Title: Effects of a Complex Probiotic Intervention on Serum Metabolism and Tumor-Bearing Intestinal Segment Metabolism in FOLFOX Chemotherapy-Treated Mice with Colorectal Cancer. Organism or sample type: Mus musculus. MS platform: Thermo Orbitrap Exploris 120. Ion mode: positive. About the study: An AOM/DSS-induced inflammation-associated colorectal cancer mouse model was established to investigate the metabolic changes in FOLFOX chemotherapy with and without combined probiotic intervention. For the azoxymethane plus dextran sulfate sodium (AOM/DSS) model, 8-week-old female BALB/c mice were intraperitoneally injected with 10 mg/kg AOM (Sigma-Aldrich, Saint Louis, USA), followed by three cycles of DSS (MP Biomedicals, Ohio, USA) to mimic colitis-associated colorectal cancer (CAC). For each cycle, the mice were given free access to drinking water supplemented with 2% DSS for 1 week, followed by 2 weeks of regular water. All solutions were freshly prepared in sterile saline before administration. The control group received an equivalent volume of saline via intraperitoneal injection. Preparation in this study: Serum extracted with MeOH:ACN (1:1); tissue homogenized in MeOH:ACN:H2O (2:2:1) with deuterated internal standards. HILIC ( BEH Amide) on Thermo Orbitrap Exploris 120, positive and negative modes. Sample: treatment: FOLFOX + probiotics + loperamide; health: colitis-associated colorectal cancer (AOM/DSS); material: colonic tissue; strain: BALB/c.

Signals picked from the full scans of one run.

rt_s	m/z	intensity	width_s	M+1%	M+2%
222	365.069	1.5e6	3	-	-
222	384.065	1.4e6	3	23	-
222	622.172	1.4e6	3	-	-
222	523.179	1.4e6	3	-	-
222	125.002	1.4e6	3	-	-
222	386.120	1.3e6	3	-	-
222	414.186	9.9e5	4	-	-
222	283.110	8.2e5	3	-	-
222	426.112	5.3e5	3	-	-
222	440.060	4.5e5	3	-	-
222	383.069	4.5e5	3	-	-
222	124.998	4.2e5	2	-	-
222	403.134	3.8e5	3	-	-
222	381.043	3.5e5	3	-	-
222	432.221	3.2e5	3	-	-
222	98.984	2.3e5	3	-	-
222	306.088	2.0e5	4	-	-
222	142.035	1.8e5	20	-	-
222	371.113	1.8e5	13	-	-
223	264.040	2.0e6	3	-	-
223	189.123	1.5e6	5	-	-
223	220.066	1.2e6	3	-	-
223	347.110	1.1e6	2	-	-
223	266.076	8.6e5	3	-	-
223	329.218	7.9e5	10	-	-
223	360.124	5.1e5	3	-	-
223	385.129	4.1e5	12	-	-
223	369.092	4.0e5	3	-	-
223	282.050	3.6e5	3	-	-
223	357.225	3.1e5	9	-	-
223	164.930	3.0e5	8	-	-
223	592.319	2.5e5	5	-	-
223	450.047	1.7e5	3	-	-
224	286.151	2.1e6	3	-	-
224	225.207	1.3e6	31	-	-
224	220.020	9.3e5	7	-	-
224	275.135	6.1e5	2	-	-
224	348.090	2.2e5	3	-	-
224	113.071	2.1e5	9	-	-
224	235.994	2.1e5	6	-	-
224	400.194	1.7e5	4	-	-
224	302.146	1.5e6	4	-	-
224	227.114	6.3e5	16	-	-
224	172.083	3.5e5	3	-	-
224	175.108	3.3e5	4	-	-
224	244.094	3.0e5	3	-	-
224	338.182	2.8e5	8	-	-
224	416.225	2.6e5	3	-	-
224	115.086	2.1e5	8	-	-
224	225.100	2.0e5	4	-	-
225	153.071	2.2e6	4	-	-
225	89.055	2.1e6	4	-	-
225	214.059	2.0e6	5	-	-
225	375.199	1.5e6	3	13	-
225	429.062	1.4e6	3	-	-
225	107.065	1.3e6	4	-	-
225	213.098	1.2e6	10	11	-
225	318.166	1.1e6	3	38	-
225	635.326	7.6e5	3	-	-
225	169.058	7.3e5	3	-	-
225	195.003	7.3e5	3	-	-
225	435.076	6.9e5	3	-	-
225	270.119	6.5e5	7	-	-
225	558.091	6.2e5	3	-	-
225	149.057	5.8e5	3	-	-
225	453.101	5.8e5	3	-	-
225	373.087	5.4e5	4	-	-
225	451.044	5.2e5	3	-	-
225	254.019	5.0e5	2	-	-
225	620.080	4.9e5	3	-	-
225	276.001	4.7e5	3	-	-
225	257.125	4.0e5	13	-	-
225	185.032	3.8e5	3	-	-
225	604.112	3.4e5	2	-	-
225	395.069	3.4e5	4	-	-
225	153.077	3.2e5	3	-	-
225	273.167	2.7e5	4	-	-
225	129.066	2.6e5	17	-	-
225	703.575	2.6e5	6	-	-
225	345.078	2.4e5	3	-	-
225	357.249	2.3e5	3	-	-
225	457.058	2.2e5	3	-	-
225	388.254	2.1e5	5	-	-
225	734.569	2.0e5	7	-	-
225	135.060	1.8e5	3	-	-
226	367.073	2.7e6	4	-	-
226	290.160	2.0e6	3	-	-
226	383.041	1.8e6	4	12	-
226	389.055	1.5e6	4	-	-
226	170.092	1.4e6	8	9	14
226	284.135	7.8e5	7	-	-
226	207.998	7.5e5	5	-	-
226	401.214	6.9e5	4	-	-
226	302.207	6.0e5	3	-	-
226	549.282	5.2e5	3	-	-
226	365.105	4.5e5	4	-	-
226	574.060	4.4e5	4	-	-
226	377.034	4.3e5	3	-	-
226	375.260	4.3e5	3	-	-
226	580.073	4.1e5	4	-	-
226	317.218	3.8e5	5	-	-
226	147.113	3.3e5	11	-	-
226	339.076	3.0e5	3	-	-
226	318.177	2.9e5	3	-	-
226	564.105	2.8e5	3	-	-
226	214.012	2.7e5	4	-	-
226	317.083	2.5e5	3	-	-
226	360.076	2.4e5	4	-	-
226	174.014	2.2e5	3	-	-
226	339.065	2.2e5	3	-	-
226	133.097	2.0e5	8	-	-
226	287.146	2.0e5	5	-	-
226	323.097	1.9e5	3	-	-
226	578.305	2.0e6	4	31	-
226	289.187	5.2e5	5	-	-
226	405.028	4.3e5	5	-	-
226	399.016	3.8e5	4	-	-
226	602.055	2.8e5	3	-	-
226	371.240	2.5e5	7	-	-
226	173.103	2.3e5	6	-	-
226	269.161	2.1e5	7	-	-
226	402.246	2.0e5	4	-	-
227	175.071	1.8e6	3	-	-
227	214.006	1.7e6	5	-	-
227	89.107	1.6e6	17	-	-
227	284.160	9.0e5	7	13	-
227	181.085	4.3e5	3	-	-
227	229.980	4.2e5	5	-	-
227	311.983	2.6e5	7	-	-
227	277.002	2.0e5	5	-	-
227	446.272	2.0e5	3	-	-
227	206.152	2.0e5	29	-	-
227	345.225	1.9e5	5	-	-
227	157.061	1.7e5	3	-	-
228	114.066	2.5e6	18	-	-
228	246.181	2.0e6	5	12	-
228	221.642	3.8e5	5	-	-
228	201.087	3.6e5	3	-	-
228	140.118	3.0e5	33	-	-
228	404.225	1.8e5	4	-	-
228	262.128	2.3e6	3	13	-
228	288.130	6.8e5	4	-	-
228	347.044	6.6e5	4	-	-
228	203.139	6.2e5	3	-	-
228	86.096	5.0e5	29	-	-
228	369.026	4.8e5	4	-	-
228	249.108	3.2e5	5	-	-
228	375.040	2.5e5	3	-	-
228	353.058	2.5e5	4	-	-
228	303.177	2.3e5	3	-	-
228	186.124	2.2e5	13	-	-
228	480.257	1.8e5	6	-	-
229	376.993	2.1e6	3	-	-
229	359.007	1.8e6	2	-	-
229	378.990	1.1e6	2	-	-
229	128.070	7.3e5	17	-	-
229	380.989	7.0e5	2	-	-
229	346.172	4.1e5	4	-	-
229	392.967	2.7e5	3	-	-
229	546.029	2.7e5	2	-	-
229	176.066	2.7e5	3	-	-
229	258.181	1.9e5	8	-	-
229	163.050	1.9e5	16	-	-
229	328.161	1.8e5	3	-	-
229	524.047	1.8e5	3	-	-
229	299.146	1.8e5	3	-	-
230	384.115	2.6e6	3	-	-
230	134.045	2.4e6	6	4	-
230	314.171	7.6e5	8	16	-
230	398.975	5.0e5	3	-	-
230	602.308	5.0e5	4	28	-
230	88.039	3.0e5	6	-	-
230	369.213	2.4e5	9	-	-
230	245.124	2.3e5	3	-	-
230	116.034	1.8e5	6	-	-
230	333.028	6.9e5	5	-	-
230	357.213	3.8e5	4	-	-
230	231.097	2.3e5	3	-	-
230	387.140	2.3e5	4	-	-
230	349.003	1.7e5	5	-	-
231	199.990	1.2e6	8	-	-
231	193.982	4.2e5	8	-	-
231	417.271	3.9e5	3	-	-
231	178.993	3.6e5	8	-	-
231	218.125	3.0e5	4	-	-
231	284.968	2.6e5	8	-	-
231	239.983	2.4e5	7	-	-
231	370.985	2.3e5	5	-	-
231	297.967	2.1e5	8	-	-
231	262.986	2.0e5	6	-	-
232	331.209	2.0e6	4	13	-
232	430.205	1.0e6	4	17	-
232	264.061	9.6e5	3	-	-
232	220.118	8.0e5	3	-	-
232	258.145	6.3e5	3	-	-
232	303.130	6.3e5	4	-	-
232	162.076	4.7e5	4	-	-
232	215.964	3.7e5	8	-	-
232	156.102	2.3e5	4	-	-
232	300.942	1.8e5	9	-	-
232	487.263	1.8e5	3	-	-
232	238.017	1.8e5	9	-	-
232	276.166	2.4e6	5	9	-
232	219.097	1.5e6	3	-	-
232	276.156	1.3e6	4	-	-
232	128.953	6.4e5	13	-	-
232	172.072	6.2e5	4	-	-
232	235.129	5.3e5	5	-	-
232	402.209	2.3e5	3	-	-
233	72.081	2.2e6	15	-	-
233	157.083	1.1e6	15	-	-
233	129.102	4.6e5	13	-	-
233	266.123	4.5e5	6	-	-
233	330.073	3.6e5	9	-	-
233	270.145	2.8e5	16	-	-
234	348.070	7.8e5	4	11	-
234	272.172	5.7e5	6	-	-
234	181.028	4.9e5	31	-	-
234	446.236	2.9e5	4	-	-
234	192.098	2.5e5	7	-	-
234	142.948	1.8e5	13	-	-
234	413.203	1.8e5	4	-	-
235	235.092	8.0e5	4	-	-
235	140.002	6.5e5	31	-	-
235	91.050	6.1e5	17	-	-
235	144.927	3.7e5	12	-	-
235	256.094	3.6e5	4	24	-
235	302.146	2.3e5	4	-	-
235	436.243	1.9e5	6	45	-
235	347.204	1.8e5	8	-	-
235	276.119	1.2e6	4	-	-
235	217.082	5.3e5	3	-	-
235	316.150	4.6e5	3	-	-
235	279.056	2.4e5	4	-	-
235	120.081	2.1e5	19	-	-
235	165.066	1.8e5	32	-	-
236	285.119	2.0e6	5	12	-
236	165.051	1.1e6	27	-	-
236	241.129	8.5e5	4	-	-
236	243.109	8.2e5	4	-	-
236	298.101	3.7e5	3	-	-
236	218.077	3.6e5	3	-	-
236	342.166	3.5e5	4	-	-
236	221.077	3.0e5	4	-	-
236	272.975	2.8e5	4	-	-
236	334.172	2.8e5	4	-	-
236	389.178	2.6e5	4	-	-
236	247.004	2.3e5	12	-	-
236	255.156	1.9e5	4	-	-
236	381.213	1.8e5	8	-	-
236	160.901	1.8e5	9	-	-
237	249.119	2.0e6	4	8	-
237	290.207	1.4e6	4	13	-
237	231.109	7.5e5	4	-	-
237	355.092	5.8e5	4	-	-
237	545.287	4.7e5	4	25	-
237	417.209	2.9e5	3	-	-
237	377.074	2.7e5	3	-	-
237	343.234	2.5e5	5	-	-
237	124.024	2.4e5	14	-	-
237	106.086	2.4e5	32	-	-
237	598.306	2.1e5	6	57	-
237	309.129	1.7e5	4	-	-
237	345.084	6.7e5	4	-	-
237	110.071	4.8e5	15	-	-
237	343.209	4.5e5	5	-	-
237	210.133	3.0e5	4	-	-
237	203.150	3.0e5	27	-	-
237	447.220	2.8e5	3	-	-
237	391.194	2.5e5	3	-	-
237	302.985	2.4e5	5	-	-
237	191.139	2.3e5	17	-	-
237	331.111	2.2e5	4	-	-
237	322.070	1.9e5	9	-	-
238	262.176	1.8e6	3	-	-
238	306.076	1.2e6	4	10	-
238	303.130	9.4e5	3	-	-
238	122.081	8.4e5	16	-	-
238	286.140	7.4e5	4	13	-
238	430.704	6.8e5	3	40	-
238	367.198	6.6e5	6	21	-
238	303.177	6.4e5	3	-	-
238	271.104	6.1e5	4	-	-
238	177.033	5.9e5	4	-	-
238	427.205	4.6e5	3	-	-
238	300.155	4.2e5	6	-	-
238	302.135	3.2e5	3	-	-
238	341.182	2.1e5	7	-	-
238	139.050	1.9e5	16	-	-
238	323.102	1.9e5	4	-	-
239	205.082	2.3e6	3	-	-
239	116.070	2.0e6	19	-	-
239	262.888	1.6e6	2	-	-
239	235.092	1.0e6	3	-	-
239	262.103	9.9e5	3	-	-
239	274.103	9.4e5	3	-	-
239	226.084	9.2e5	3	-	-
239	164.920	8.8e5	3	-	-
239	247.104	7.2e5	2	-	-
239	275.135	6.6e5	4	-	-
239	247.094	4.7e5	3	-	-
239	244.093	4.1e5	3	-	-
239	180.894	4.0e5	2	-	-
239	284.085	3.8e5	6	-	-
239	284.870	3.2e5	4	-	-
239	288.130	3.2e5	2	-	-
239	306.129	2.8e5	3	-	-
239	227.064	2.8e5	3	-	-
239	266.160	2.7e5	3	-	-
239	703.576	2.1e5	2	-	-
239	288.065	1.8e5	3	-	-
240	144.982	1.2e6	18	5	52
240	248.022	2.3e6	3	-	-
240	363.016	1.4e6	3	-	-
240	593.004	1.2e6	2	-	-
240	478.010	1.1e6	2	-	-
240	230.995	7.6e5	3	-	-
240	597.959	2.8e5	3	-	-
240	712.953	2.6e5	3	-	-
241	252.977	5.7e5	4	-	-
242	137.983	6.1e5	4	-	-
242	565.138	3.7e5	4	-	-
242	120.956	1.8e5	4	-	-
243	204.086	3.4e5	3	-	-
243	218.975	2.6e5	8	-	-
243	240.906	2.2e5	4	-	-
243	191.066	1.7e5	4	-	-
243	293.098	2.2e6	3	10	-
243	276.119	1.8e6	4	12	-
243	142.938	1.7e6	5	-	-
243	262.888	1.3e6	3	-	-
243	278.862	9.8e5	4	-	-
243	262.103	8.9e5	4	-	-
243	226.084	7.3e5	4	-	-
243	158.912	7.3e5	4	-	-
243	382.837	3.7e5	3	-	-
243	398.811	3.6e5	3	-	-
243	219.097	2.8e5	3	-	-
243	294.836	2.6e5	3	-	-
243	202.997	2.6e5	7	-	-
243	381.115	2.1e5	4	-	-
243	289.114	1.9e5	4	-	-
244	235.092	1.4e6	4	8	-
244	314.123	1.1e6	5	15	-
244	174.087	1.0e6	23	6	-
244	133.133	7.2e5	6	-	-
244	164.920	7.2e5	5	-	-
244	177.123	5.8e5	18	-	-
244	397.208	4.0e5	4	-	-
244	261.119	3.7e5	4	-	-
244	404.168	3.6e5	3	-	-
244	418.205	3.3e5	4	-	-
244	411.745	3.3e5	6	53	-
244	433.205	2.5e5	4	-	-
244	272.088	2.3e5	4	-	-
244	703.576	2.3e5	5	-	-
244	300.844	1.8e5	4	-	-
244	249.108	1.8e5	5	-	-
245	308.091	2.5e6	11	11	4
245	203.103	1.5e6	4	-	-
245	154.074	1.2e6	7	-	-
245	176.103	9.9e5	8	-	-
245	133.061	9.6e5	8	-	-
245	221.113	9.0e5	4	-	-
245	120.065	9.0e5	12	-	-
245	276.192	9.0e5	4	12	-
245	363.187	8.1e5	4	-	-
245	292.114	7.2e5	4	-	-
245	300.203	6.6e5	6	13	-
245	430.193	6.0e5	3	-	-
245	84.044	5.5e5	13	-	-
245	157.083	5.4e5	8	-	-
245	91.050	4.8e5	18	-	-
245	159.076	4.1e5	8	-	-
245	335.074	3.7e5	3	-	-
245	426.048	3.7e5	4	-	-
245	180.894	3.6e5	5	-	-
245	166.086	2.9e5	112	-	-
245	278.160	2.8e5	4	28	-
245	414.246	2.7e5	4	-	-
245	70.065	2.3e5	18	-	-
245	332.156	2.3e5	5	-	-
245	102.055	2.2e5	31	-	-
245	249.119	1.9e5	6	-	-
245	185.092	1.8e5	5	-	-
245	114.066	2.5e6	6	-	-
245	289.162	1.8e6	5	9	-
245	285.119	4.8e5	12	-	-
245	276.167	4.2e5	9	-	-
245	370.052	3.7e5	5	-	-
245	359.156	3.7e5	3	-	-
245	271.104	3.4e5	10	-	-
245	126.102	2.8e5	30	-	-
245	351.159	2.5e5	8	-	-
245	329.157	2.2e5	4	-	-
245	388.231	1.8e5	6	-	-
245	330.073	1.8e5	21	-	-
245	318.177	1.8e5	4	-	-
245	156.964	1.7e5	6	-	-
245	163.050	1.7e5	34	-	-
